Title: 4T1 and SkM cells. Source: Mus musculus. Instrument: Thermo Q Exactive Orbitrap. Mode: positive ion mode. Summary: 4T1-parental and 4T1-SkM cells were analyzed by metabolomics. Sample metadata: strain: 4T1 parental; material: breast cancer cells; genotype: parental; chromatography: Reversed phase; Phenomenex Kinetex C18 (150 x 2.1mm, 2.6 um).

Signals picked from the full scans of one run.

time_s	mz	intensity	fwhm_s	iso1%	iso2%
108	149.988	6.4e4	5	-	-
108	133.993	6.1e4	3	-	-
108	73.065	5.7e4	3	-	-
108	142.984	5.0e4	2	-	-
108	276.180	2.4e5	1	-	-
108	209.107	2.0e5	2	-	-
108	72.081	1.6e5	7	-	-
108	227.127	1.2e5	2	-	-
108	362.253	1.2e5	2	-	-
108	169.086	1.1e5	5	-	-
108	213.142	8.8e4	4	-	-
108	100.112	8.3e4	10	-	-
108	134.530	7.6e4	6	-	-
108	69.994	7.5e4	10	-	-
108	167.107	7.4e4	9	-	-
108	306.191	7.4e4	6	-	-
108	339.189	7.3e4	1	-	-
108	98.060	4.6e4	2	-	-
108	99.044	2.8e5	1	-	-
108	317.243	2.0e5	2	-	-
108	401.073	1.6e5	3	-	-
108	305.156	9.8e4	2	-	-
108	121.023	9.4e4	2	-	-
108	347.126	9.0e4	1	-	-
108	403.069	8.5e4	2	-	-
108	121.101	5.3e4	7	-	-
109	246.170	4.5e5	1	-	-
109	199.549	4.5e5	2	-	-
109	203.106	4.1e5	1	-	-
109	103.039	3.9e5	1	-	-
109	87.044	3.8e5	2	-	-
109	184.133	3.7e5	1	-	-
109	239.577	3.3e5	2	20	-
109	260.021	3.0e5	2	-	-
109	197.551	2.8e5	3	-	-
109	303.048	2.8e5	2	-	-
109	197.052	2.6e5	2	-	-
109	198.570	2.5e5	2	-	-
109	260.072	2.4e5	2	-	-
109	145.101	2.1e5	1	-	-
109	202.144	2.1e5	1	-	-
109	84.081	2.1e5	11	-	-
109	169.051	2.0e5	2	-	-
109	655.204	1.8e5	1	-	-
109	440.076	1.8e5	1	-	-
109	240.180	1.8e5	1	-	-
109	689.186	1.6e5	1	-	-
109	228.159	1.5e5	2	-	-
109	109.065	1.5e5	1	-	-
109	230.591	1.4e5	2	-	-
109	394.071	1.3e5	2	-	-
109	80.049	1.2e5	2	-	-
109	133.101	1.2e5	1	-	-
109	181.576	1.1e5	2	-	-
109	221.061	1.1e5	2	-	-
109	435.097	1.1e5	1	-	-
109	259.072	8.9e4	1	-	-
109	371.155	8.1e4	1	-	-
109	146.081	7.8e4	8	-	-
109	139.112	6.4e4	4	-	-
109	199.180	5.2e4	11	-	-
109	126.055	5.0e4	4	-	-
109	152.028	2.5e5	2	-	-
109	109.101	2.2e5	2	-	-
109	120.025	1.6e5	5	-	-
109	144.982	1.6e5	15	-	-
109	305.044	1.6e5	2	-	-
109	389.264	1.5e5	1	-	-
109	240.575	1.3e5	3	-	-
109	331.205	1.3e5	1	-	-
109	442.100	1.2e5	2	-	-
109	143.034	6.3e4	6	-	-
109	217.566	2.0e5	2	-	-
109	194.115	1.9e5	2	-	-
109	155.107	1.6e5	2	-	-
109	290.196	1.6e5	4	-	-
109	353.204	1.2e5	1	-	-
109	113.107	6.9e4	8	-	-
110	217.191	2.4e5	2	-	-
110	375.248	1.6e5	1	-	-
110	127.112	1.1e5	3	-	-
110	225.138	7.5e4	4	-	-
110	191.561	5.8e4	2	-	-
110	151.112	5.7e4	3	-	-
110	195.123	5.2e4	5	-	-
110	142.984	3.9e4	5	-	-
110	102.066	2.9e5	5	-	-
110	130.522	2.9e5	6	-	-
110	366.285	1.8e5	1	-	-
110	158.190	1.2e5	1	-	-
110	397.267	7.4e4	3	-	-
110	568.339	7.4e4	3	-	-
110	304.248	7.1e4	3	-	-
110	389.118	6.8e4	2	-	-
110	182.018	6.2e4	4	-	-
110	237.020	6.0e4	5	-	-
110	133.993	5.9e4	4	-	-
110	159.986	5.5e4	3	-	-
110	185.989	5.2e4	4	-	-
110	185.007	5.1e4	5	-	-
